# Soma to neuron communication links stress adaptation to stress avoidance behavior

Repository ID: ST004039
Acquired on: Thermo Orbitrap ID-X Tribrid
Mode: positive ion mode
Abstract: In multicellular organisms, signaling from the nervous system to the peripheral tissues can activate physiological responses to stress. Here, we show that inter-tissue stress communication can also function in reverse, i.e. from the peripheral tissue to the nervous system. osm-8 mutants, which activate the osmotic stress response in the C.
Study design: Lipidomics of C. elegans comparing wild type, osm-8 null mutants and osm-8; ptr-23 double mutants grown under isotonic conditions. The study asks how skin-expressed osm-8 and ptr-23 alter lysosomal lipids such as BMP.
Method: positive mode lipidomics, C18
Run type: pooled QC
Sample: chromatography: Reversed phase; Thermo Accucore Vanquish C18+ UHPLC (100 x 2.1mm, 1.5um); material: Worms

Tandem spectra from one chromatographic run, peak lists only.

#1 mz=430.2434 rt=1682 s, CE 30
70.0750 35
72.9417 34
74.0963 40
88.1118 100
131.0135 36
210.1597 39

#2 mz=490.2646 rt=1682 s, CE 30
88.1123 100
97.0651 46
151.8859 26
360.3028 29

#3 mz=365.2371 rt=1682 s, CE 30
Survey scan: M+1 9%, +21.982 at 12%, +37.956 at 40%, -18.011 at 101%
57.6035 97
201.0029 100

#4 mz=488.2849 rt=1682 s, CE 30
59.0603 53
67.9709 48
88.1119 100
99.0441 60
135.9322 48
353.8188 54

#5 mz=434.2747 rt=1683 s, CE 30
59.0604 78
74.0964 77
79.0197 40
88.1120 100
96.8759 47
97.0645 64
113.0595 50

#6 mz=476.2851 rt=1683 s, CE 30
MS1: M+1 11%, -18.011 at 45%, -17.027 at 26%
53.9600 45
59.0602 43
64.6179 38
72.5395 39
85.3436 49
86.7794 42
88.1117 100
114.3814 41
154.7324 42

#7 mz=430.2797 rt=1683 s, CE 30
53.5549 69
63.3899 56
64.6086 60
86.5705 53
88.1119 100
106.3379 61
128.8187 51
165.3531 50
186.9767 58

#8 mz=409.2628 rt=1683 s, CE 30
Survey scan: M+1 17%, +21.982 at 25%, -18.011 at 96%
52.1493 80
54.2352 93
78.2285 100
79.2428 96
88.1126 91
101.2256 87
165.7038 91
184.2529 86

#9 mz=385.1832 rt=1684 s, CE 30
53.2346 56
58.1542 70
62.7025 60
68.5348 60
97.0646 100
123.0412 70
258.6972 73

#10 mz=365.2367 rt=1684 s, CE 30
255.5627 100
258.2652 96
336.2068 89

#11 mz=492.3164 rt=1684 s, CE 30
59.0605 100
99.0445 96
113.0594 87
115.8368 79
123.0806 82
365.2182 88

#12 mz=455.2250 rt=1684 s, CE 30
59.0604 100
141.0333 73
160.1810 64
384.4093 78
406.0905 82

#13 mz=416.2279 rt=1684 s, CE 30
88.1120 100
113.0608 25
125.0598 34
276.8990 29
309.3587 26

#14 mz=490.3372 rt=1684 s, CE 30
59.0601 83
88.1122 100
97.0651 63
99.0438 69
120.0223 41
123.0802 65
346.1608 52
350.9651 51

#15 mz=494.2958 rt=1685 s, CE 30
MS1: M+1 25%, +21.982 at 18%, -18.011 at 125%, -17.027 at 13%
70.2420 93
105.8848 94
142.6762 80
145.5988 89
157.3904 100
163.9581 93
198.1810 92

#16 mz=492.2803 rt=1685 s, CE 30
59.0601 100
74.0963 73
97.0645 85
123.0789 79
127.9717 68
450.6635 85

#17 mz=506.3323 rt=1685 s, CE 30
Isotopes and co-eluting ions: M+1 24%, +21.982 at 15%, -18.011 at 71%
88.1119 100
97.0649 47
99.0438 44
123.0808 47
141.8923 37
153.0909 33
397.7969 39
456.1758 34

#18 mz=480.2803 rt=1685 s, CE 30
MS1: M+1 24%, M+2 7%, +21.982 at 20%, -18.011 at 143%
80.0872 100
84.1304 78
111.4613 86
189.3145 73
448.2594 99

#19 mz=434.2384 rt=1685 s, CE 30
74.0964 74
88.1119 100
126.9389 37
199.9414 37
251.9135 37

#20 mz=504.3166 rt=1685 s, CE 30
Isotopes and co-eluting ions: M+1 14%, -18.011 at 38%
74.0971 38
88.1123 100
97.0645 46
99.0437 34
123.0803 43

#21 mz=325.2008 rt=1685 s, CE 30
121.1015 76
123.0803 100
169.0871 84
177.0528 74
267.1576 92
275.3259 73
282.1541 84

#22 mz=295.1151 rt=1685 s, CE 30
66.0028 18
99.0446 20
116.0392 17
295.1123 100

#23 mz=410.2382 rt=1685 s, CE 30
50.4415 76
50.5375 100
97.0648 85
102.6775 78
144.1276 77
202.6087 75

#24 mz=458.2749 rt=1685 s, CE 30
50.1602 51
59.0602 61
78.5487 58
88.1121 100
91.7668 56
147.0605 53

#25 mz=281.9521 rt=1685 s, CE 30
76.8902 16
94.6753 19
95.7516 16
104.9921 100
257.8174 16

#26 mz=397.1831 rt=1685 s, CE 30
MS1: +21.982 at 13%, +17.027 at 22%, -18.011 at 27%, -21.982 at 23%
60.1008 87
80.2915 89
96.6703 100
97.5232 87
132.8496 95

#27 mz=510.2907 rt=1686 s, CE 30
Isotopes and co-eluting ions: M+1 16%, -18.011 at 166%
91.8842 80
195.9987 96
210.8594 80
408.0348 100

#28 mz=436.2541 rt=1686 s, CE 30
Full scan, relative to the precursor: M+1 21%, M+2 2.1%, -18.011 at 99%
55.8396 91
59.7921 84
73.0104 77
74.0964 100
82.3925 77
128.4355 95
139.6571 81
196.1392 87

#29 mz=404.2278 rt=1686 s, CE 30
77.8535 32
88.1121 100
99.0436 44
101.2644 33
157.5373 27
170.7574 27
221.9491 28
339.5036 32

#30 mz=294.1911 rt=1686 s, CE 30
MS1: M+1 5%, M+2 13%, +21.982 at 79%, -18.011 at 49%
67.2283 83
75.2959 91
87.7602 93
197.6956 100

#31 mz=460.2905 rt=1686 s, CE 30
59.0602 86
97.0648 60
102.1282 73
119.0857 100
239.2694 61
331.9397 64

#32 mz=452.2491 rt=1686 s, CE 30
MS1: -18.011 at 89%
75.0196 93
186.2794 95
214.8317 100
228.3062 83

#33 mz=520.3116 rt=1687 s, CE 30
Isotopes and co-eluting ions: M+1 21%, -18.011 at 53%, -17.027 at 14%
88.1119 100
102.1274 80
115.0751 95
123.0805 91
395.8828 98

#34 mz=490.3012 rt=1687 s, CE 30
59.0606 41
88.1120 100
99.0443 46
111.0796 36
123.0806 50
221.8590 41

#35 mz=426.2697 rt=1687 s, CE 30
76.8908 62
79.0314 67
88.1119 100
346.2073 89

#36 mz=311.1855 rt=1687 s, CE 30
50.3109 90
51.5208 76
97.8618 88
103.4542 95
104.1930 100
112.6507 79

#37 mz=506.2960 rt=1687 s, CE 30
72.0785 34
88.1120 100
97.0650 48
115.0748 42
123.0816 34
290.1271 33
425.2751 35

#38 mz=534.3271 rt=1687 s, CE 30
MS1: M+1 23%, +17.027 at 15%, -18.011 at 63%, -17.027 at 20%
85.8864 100
97.0646 100
99.0439 91
522.1437 86

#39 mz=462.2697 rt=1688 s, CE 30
53.0207 38
59.0608 47
88.1119 100
97.0544 35
97.0645 77
99.0441 69
102.1047 43
102.1280 63
113.0597 47
140.8306 36

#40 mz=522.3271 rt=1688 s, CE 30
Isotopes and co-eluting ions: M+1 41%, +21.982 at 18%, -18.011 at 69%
77.9914 70
99.0438 100
110.9218 70
115.0758 73
183.9560 65
193.0204 78
353.1458 67
